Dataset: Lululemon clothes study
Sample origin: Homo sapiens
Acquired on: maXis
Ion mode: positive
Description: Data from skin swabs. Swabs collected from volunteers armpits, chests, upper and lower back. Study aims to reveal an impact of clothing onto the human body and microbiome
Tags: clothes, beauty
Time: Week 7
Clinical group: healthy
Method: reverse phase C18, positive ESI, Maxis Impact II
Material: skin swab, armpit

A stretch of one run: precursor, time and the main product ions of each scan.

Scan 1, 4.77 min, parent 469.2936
(164.1109 0.300); (175.1442 0.269); (213.1835 0.292); (231.1713 0.454); (252.1630 0.277); (258.1331 0.277); (340.1529 0.277); (397.2568 0.292); (414.2952 1.000); (415.3013 0.285); (416.3121 0.369); (433.3068 0.308); (451.2894 0.285); (454.2978 0.285)

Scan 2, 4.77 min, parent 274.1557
(81.0698 0.523); (169.1001 0.477); (173.1301 0.614); (182.0464 0.568); (186.0937 0.705); (189.1105 0.955); (228.8578 0.477); (236.1362 0.727); (245.1254 0.682); (247.0842 0.795); (255.0993 0.659); (260.0565 0.432); (263.1537 1.000); (270.0975 0.455)

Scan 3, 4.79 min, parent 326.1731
(83.0633 0.227); (123.0775 0.153); (130.0513 0.160); (167.1016 0.127); (207.0953 0.193); (220.1304 0.233); (221.0622 0.147); (228.0691 0.133); (228.1353 0.320); (230.1399 0.287); (278.9035 0.153); (308.2354 0.160); (324.2342 0.147); (326.1716 1.000)

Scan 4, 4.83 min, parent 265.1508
(95.0835 0.591); (107.0846 0.312); (161.1344 0.387); (169.1051 0.312); (172.0833 0.548); (197.0881 0.312); (199.0666 0.344); (218.1021 0.430); (234.0778 0.333); (236.1328 0.387); (243.1740 0.355); (254.1437 1.000); (262.1382 0.376); (263.1501 0.688)

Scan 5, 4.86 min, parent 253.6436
(137.0983 0.133); (156.0735 0.147); (158.1252 0.196); (191.1039 0.175); (195.0860 0.175); (207.1153 0.196); (234.9521 0.273); (235.1317 1.000); (235.9341 0.126); (236.1357 0.259); (237.1317 0.154); (238.1386 0.196); (252.1055 0.182)

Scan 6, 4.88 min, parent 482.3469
(85.0166 0.085); (95.0854 0.095); (123.0707 0.085); (148.1116 0.101); (217.0767 0.095); (227.0593 0.085); (228.0627 0.122); (263.0835 0.103); (303.2276 0.138); (356.1440 0.085); (446.0475 0.090); (458.1874 0.087); (480.2160 0.085); (482.3486 1.000)

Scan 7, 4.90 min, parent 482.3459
(174.0613 0.179); (189.0172 0.155); (217.0592 0.167); (247.1497 0.190); (259.9855 0.161); (331.8479 0.196); (391.6736 0.185); (442.4674 0.232); (444.2076 0.161); (451.2192 0.173); (454.9665 0.190); (457.4548 0.196); (480.3443 0.202); (482.3466 1.000)

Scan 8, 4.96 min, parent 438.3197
(85.0314 0.102); (111.0832 0.120); (135.1159 0.123); (171.1260 0.108); (181.1097 0.099); (195.1416 0.138); (209.1321 0.090); (261.1494 0.096); (277.2463 0.120); (285.0934 0.108); (293.1388 0.093); (368.8688 0.105); (436.3002 0.138); (438.3235 1.000)

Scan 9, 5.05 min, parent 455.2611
(167.1761 0.304); (215.1213 0.270); (242.1131 0.278); (267.1043 0.270); (291.0352 0.400); (293.2170 0.270); (335.3507 0.356); (340.9867 0.287); (343.2041 0.261); (345.8915 0.296); (357.1635 0.313); (398.8596 0.304); (453.1865 0.383); (455.2589 1.000)

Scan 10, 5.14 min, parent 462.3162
(85.0202 0.316); (99.0798 0.290); (109.0980 0.316); (135.0652 0.290); (145.0999 0.404); (171.1064 0.324); (212.0389 0.298); (217.1030 0.307); (227.1267 1.000); (246.1432 0.395); (273.1683 0.500); (359.8855 0.430); (443.2678 0.693); (462.3228 0.851)

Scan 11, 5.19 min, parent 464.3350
(95.0855 0.219); (101.0586 0.241); (121.1037 0.248); (139.0452 0.263); (147.1126 0.307); (205.1568 0.234); (262.0933 0.204); (285.1036 0.263); (313.1215 0.263); (327.0336 0.299); (367.1536 0.234); (417.2390 0.219); (432.1566 0.299); (464.3335 1.000)

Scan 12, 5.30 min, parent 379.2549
(85.0258 0.857); (97.1001 0.653); (127.1111 0.571); (137.1331 0.633); (157.0660 0.551); (177.0562 0.551); (217.1414 0.674); (233.0218 0.551); (313.1071 0.571); (320.9005 0.796); (323.2210 1.000); (334.1119 0.612); (340.2260 0.633); (362.1753 0.694)
